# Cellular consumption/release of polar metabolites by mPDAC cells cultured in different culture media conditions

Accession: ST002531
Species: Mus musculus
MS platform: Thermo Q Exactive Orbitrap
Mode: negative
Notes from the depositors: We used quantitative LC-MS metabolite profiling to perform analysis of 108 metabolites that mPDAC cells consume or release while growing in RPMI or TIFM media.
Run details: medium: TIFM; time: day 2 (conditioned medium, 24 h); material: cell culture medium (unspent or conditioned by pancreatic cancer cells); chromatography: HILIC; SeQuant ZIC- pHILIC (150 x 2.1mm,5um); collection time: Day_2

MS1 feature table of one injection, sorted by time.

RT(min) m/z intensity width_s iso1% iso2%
1.27 85.005 2.1e4 7 - -
1.29 420.858 2.0e4 15 - -
1.33 162.961 3.3e4 35 - -
1.35 182.962 3.0e4 7 - -
1.39 115.005 3.3e4 17 - -
1.43 76.971 1.2e5 21 - -
1.43 174.956 3.5e4 74 - -
1.51 137.968 2.0e4 22 - -
1.53 232.927 5.4e4 50 - -
1.55 254.884 5.6e4 85 - -
1.55 499.153 2.6e4 26 - -
1.59 76.971 1.2e5 5 - -
1.63 115.004 3.0e4 8 - -
1.65 133.925 2.0e4 28 - -
1.67 201.115 2.1e4 50 - -
1.71 76.971 1.1e5 13 - -
1.71 208.936 4.5e4 18 - -
1.73 143.109 4.8e4 10 - -
1.73 85.030 4.5e4 30 - -
1.73 136.045 2.8e4 34 - -
1.73 140.920 2.3e4 7 - -
1.77 828.679 4.0e4 5 - -
1.79 854.663 4.5e4 5 - -
1.81 875.670 1.3e5 25 - -
1.81 221.157 5.9e4 5 - -
1.81 132.869 3.4e4 6 - -
1.81 171.068 2.7e4 5 - -
1.83 796.627 1.6e5 15 - -
1.83 878.689 1.6e5 26 - -
1.83 785.646 1.6e5 9 - -
1.83 124.008 1.4e5 13 - -
1.83 906.711 1.1e5 9 - -
1.83 904.696 1.1e5 12 - -
1.83 871.696 7.3e4 7 - -
1.85 775.627 1.9e5 8 - -
1.85 751.633 1.5e5 19 - -
1.85 797.637 1.5e5 23 - -
1.85 787.662 1.3e5 15 - -
1.85 782.682 1.2e5 15 - -
1.85 824.647 1.1e5 8 - -
